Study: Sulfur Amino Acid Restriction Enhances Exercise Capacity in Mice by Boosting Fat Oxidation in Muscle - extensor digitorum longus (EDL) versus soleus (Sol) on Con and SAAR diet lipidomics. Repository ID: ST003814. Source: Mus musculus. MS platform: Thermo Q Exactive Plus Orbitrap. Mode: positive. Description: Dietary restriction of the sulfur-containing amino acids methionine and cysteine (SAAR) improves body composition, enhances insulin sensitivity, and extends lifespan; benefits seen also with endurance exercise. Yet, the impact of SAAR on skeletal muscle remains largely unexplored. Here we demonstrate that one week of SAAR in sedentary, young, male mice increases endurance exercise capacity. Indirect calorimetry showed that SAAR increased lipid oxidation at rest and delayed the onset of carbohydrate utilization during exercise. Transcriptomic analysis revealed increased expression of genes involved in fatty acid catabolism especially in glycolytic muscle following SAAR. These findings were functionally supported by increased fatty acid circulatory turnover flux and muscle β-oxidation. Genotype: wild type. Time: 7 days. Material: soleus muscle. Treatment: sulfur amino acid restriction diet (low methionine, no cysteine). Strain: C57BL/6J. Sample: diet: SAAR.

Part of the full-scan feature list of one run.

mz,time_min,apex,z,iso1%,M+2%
596.222,11.51,1.6e5,1,44,-
409.329,11.51,1.1e5,-,-,-
444.368,11.51,1.1e5,-,-,-
388.253,11.51,9.8e4,-,-,-
379.356,11.51,6.9e4,-,-,-
372.256,11.53,1.4e5,-,-,-
506.383,11.53,1.2e5,-,-,-
400.341,11.53,7.9e4,-,-,-
470.420,11.56,2.9e5,1,23,-
259.190,11.56,1.8e5,-,-,-
783.573,11.56,1.7e5,1,50,-
489.224,11.56,1.6e5,1,35,-
444.404,11.56,9.6e4,-,-,-
427.356,11.56,7.5e4,-,-,-
388.342,11.56,7.1e4,-,-,-
393.296,11.58,3.1e5,1,28,-
416.372,11.58,1.3e5,-,-,-
458.420,11.58,1.0e5,-,-,-
400.180,11.58,7.3e4,-,-,-
612.556,11.58,6.7e4,-,-,-
379.237,11.60,7.9e4,-,-,-
950.634,11.60,7.1e4,1,80,-
456.441,11.60,6.9e4,-,-,-
367.356,11.65,1.4e5,-,-,-
374.326,11.65,1.2e5,-,-,-
582.545,11.68,1.4e5,1,47,-
360.168,11.68,9.5e4,-,-,-
320.175,11.68,9.1e4,-,-,-
464.430,11.70,4.3e5,1,21,-
447.404,11.70,1.3e5,-,-,-
334.307,11.72,1.3e5,-,-,-
519.513,11.75,1.3e5,-,-,-
575.305,11.77,1.3e5,-,-,-
964.614,11.77,1.0e5,-,-,-
662.409,11.77,9.3e4,-,-,-
386.341,11.80,7.6e4,-,-,-
431.242,11.80,6.9e4,-,-,-
542.477,11.82,1.3e5,1,37,-
453.429,11.82,7.9e4,-,-,-
381.314,11.82,6.6e4,-,-,-
357.314,11.84,2.0e5,1,27,-
643.577,11.84,1.3e5,-,-,-
343.298,11.84,1.3e5,-,-,-
874.567,11.84,1.2e5,1,62,-
362.217,11.84,7.8e4,-,-,-
494.565,11.87,1.3e5,-,-,-
379.320,11.87,1.2e5,-,-,-
552.196,11.87,1.1e5,3,126,-
361.345,11.87,7.4e4,-,-,-
390.278,11.89,5.5e5,-,-,-
875.212,11.89,5.0e5,1,50,14
750.600,11.89,4.5e5,1,49,16
303.304,11.89,3.9e5,1,24,-
479.243,11.89,2.9e5,-,-,-
268.263,11.89,2.1e5,-,-,-
369.383,11.89,1.8e5,-,-,-
442.326,11.89,1.4e5,-,-,-
296.294,11.89,1.3e5,-,-,-
441.247,11.89,9.1e4,-,-,-
283.282,11.89,8.1e4,-,-,-
616.462,11.89,6.7e4,-,-,-
376.297,11.92,3.4e5,-,-,-
374.341,11.92,1.9e5,-,-,-
254.247,11.92,1.5e5,-,-,-
477.383,11.92,1.4e5,-,-,-
873.217,11.92,1.3e5,-,-,-
417.372,11.92,1.2e5,-,-,-
411.393,11.92,9.8e4,-,-,-
372.347,11.92,9.0e4,-,-,-
405.372,11.92,6.8e4,-,-,-
252.021,11.92,6.6e4,-,-,-
420.404,11.94,2.0e5,-,-,-
614.598,11.94,1.1e5,-,-,-
473.317,11.94,9.8e4,-,-,-
425.359,11.94,7.7e4,-,-,-
751.560,11.94,6.7e4,-,-,-
403.377,11.96,1.3e5,-,-,-
381.372,11.96,1.1e5,-,-,-
584.473,11.96,8.2e4,-,-,-
626.571,11.96,7.0e4,-,-,-
642.629,11.99,3.4e5,1,46,-
489.312,11.99,1.4e5,-,-,-
512.415,11.99,1.2e5,-,-,-
490.316,11.99,9.2e4,-,-,-
476.321,11.99,8.4e4,-,-,-
576.417,11.99,8.2e4,-,-,-
848.735,11.99,6.7e4,-,-,-
444.368,12.01,1.7e5,-,-,-
600.467,12.01,7.5e4,-,-,-
516.208,12.01,7.0e4,-,-,-
574.316,12.01,6.9e4,-,-,-
331.157,12.03,5.2e5,-,-,-
546.285,12.03,1.7e5,1,42,-
950.634,12.03,1.6e5,1,73,-
531.280,12.03,1.3e5,-,-,-
295.115,12.03,1.2e5,-,-,-
568.530,12.03,1.2e5,-,-,-
899.788,12.03,9.0e4,-,-,-
267.120,12.03,8.4e4,-,-,-
630.384,12.03,7.1e4,-,-,-
646.010,12.03,6.9e4,-,-,-
329.242,12.06,6.7e5,1,18,-
466.258,12.06,6.1e5,1,31,-
964.614,12.06,5.4e5,1,59,25
363.156,12.06,4.3e5,1,25,-
460.363,12.06,4.0e5,1,21,-
266.172,12.06,3.5e5,-,-,-
718.617,12.06,3.5e5,1,21,-
418.222,12.06,3.4e5,-,-,-
471.213,12.06,3.0e5,1,38,-
381.166,12.06,2.8e5,-,-,-
321.239,12.06,2.6e5,-,-,-
707.605,12.06,2.3e5,1,59,-
293.208,12.06,2.3e5,-,-,-
553.262,12.06,2.2e5,-,-,-
969.569,12.06,2.2e5,1,65,-
874.785,12.06,2.0e5,-,-,-
433.292,12.06,2.0e5,-,-,-
393.297,12.06,2.0e5,-,-,-
900.801,12.06,1.9e5,1,60,-
553.390,12.06,1.8e5,-,-,-
269.099,12.06,1.8e5,-,-,-
309.203,12.06,1.8e5,-,-,-
421.328,12.06,1.7e5,-,-,-
531.271,12.06,1.6e5,-,-,-
739.594,12.06,1.6e5,1,53,-
407.312,12.06,1.6e5,-,-,-
517.255,12.06,1.6e5,-,-,-
297.130,12.06,1.5e5,-,-,-
358.307,12.06,1.5e5,-,-,-
705.636,12.06,1.4e5,-,-,-
411.245,12.06,1.4e5,-,-,-
341.156,12.06,1.4e5,-,-,-
513.304,12.06,1.2e5,-,-,-
423.177,12.06,1.2e5,-,-,-
812.707,12.06,1.2e5,-,-,-
339.141,12.06,1.2e5,-,-,-
513.270,12.06,1.2e5,-,-,-
527.319,12.06,1.2e5,-,-,-
377.300,12.06,1.1e5,-,-,-
465.318,12.06,1.1e5,-,-,-
495.271,12.06,1.1e5,-,-,-
449.323,12.06,1.0e5,-,-,-
442.227,12.06,9.9e4,-,-,-
446.289,12.06,9.8e4,-,-,-
482.493,12.06,9.5e4,-,-,-
548.307,12.06,9.4e4,-,-,-
323.146,12.06,9.4e4,-,-,-
281.135,12.06,9.3e4,-,-,-
253.104,12.06,9.2e4,-,-,-
339.177,12.06,9.1e4,-,-,-
879.741,12.06,9.1e4,-,-,-
366.305,12.06,9.0e4,-,-,-
762.127,12.06,8.7e4,-,-,-
752.635,12.06,8.4e4,-,-,-
259.282,12.06,8.1e4,-,-,-
251.200,12.06,7.8e4,-,-,-
436.232,12.06,7.7e4,-,-,-
849.773,12.06,7.6e4,-,-,-
367.172,12.06,7.5e4,-,-,-
318.191,12.06,7.4e4,-,-,-
432.258,12.06,7.4e4,-,-,-
311.110,12.06,7.3e4,-,-,-
715.633,12.06,7.2e4,-,-,-
674.289,12.06,7.2e4,-,-,-
309.130,12.06,7.1e4,-,-,-
323.182,12.06,7.1e4,-,-,-
397.183,12.06,7.0e4,-,-,-
506.347,12.06,6.9e4,-,-,-
590.195,12.08,3.4e5,1,23,-
822.186,12.08,2.3e5,1,38,-
332.292,12.08,2.0e5,-,-,-
343.294,12.08,1.7e5,-,-,-
359.330,12.08,1.5e5,-,-,-
288.253,12.08,1.4e5,-,-,-
458.180,12.08,1.4e5,-,-,-
500.337,12.08,1.3e5,-,-,-
371.326,12.08,1.2e5,-,-,-
467.204,12.08,1.1e5,-,-,-
463.136,12.08,1.1e5,-,-,-
647.571,12.08,1.1e5,-,-,-
391.227,12.08,1.1e5,-,-,-
691.014,12.08,1.1e5,-,-,-
612.163,12.08,1.1e5,-,-,-
289.292,12.08,1.1e5,-,-,-
304.261,12.08,1.1e5,-,-,-
353.156,12.08,9.9e4,-,-,-
281.099,12.08,9.9e4,-,-,-
701.025,12.08,9.4e4,-,-,-
283.115,12.08,9.3e4,-,-,-
570.545,12.08,9.1e4,-,-,-
877.804,12.08,9.1e4,-,-,-
463.354,12.08,8.7e4,-,-,-
642.342,12.08,8.7e4,-,-,-
376.318,12.08,8.7e4,-,-,-
307.187,12.08,8.5e4,-,-,-
626.590,12.08,7.8e4,-,-,-
259.169,12.08,7.6e4,-,-,-
447.380,12.08,7.5e4,-,-,-
419.388,12.08,7.4e4,-,-,-
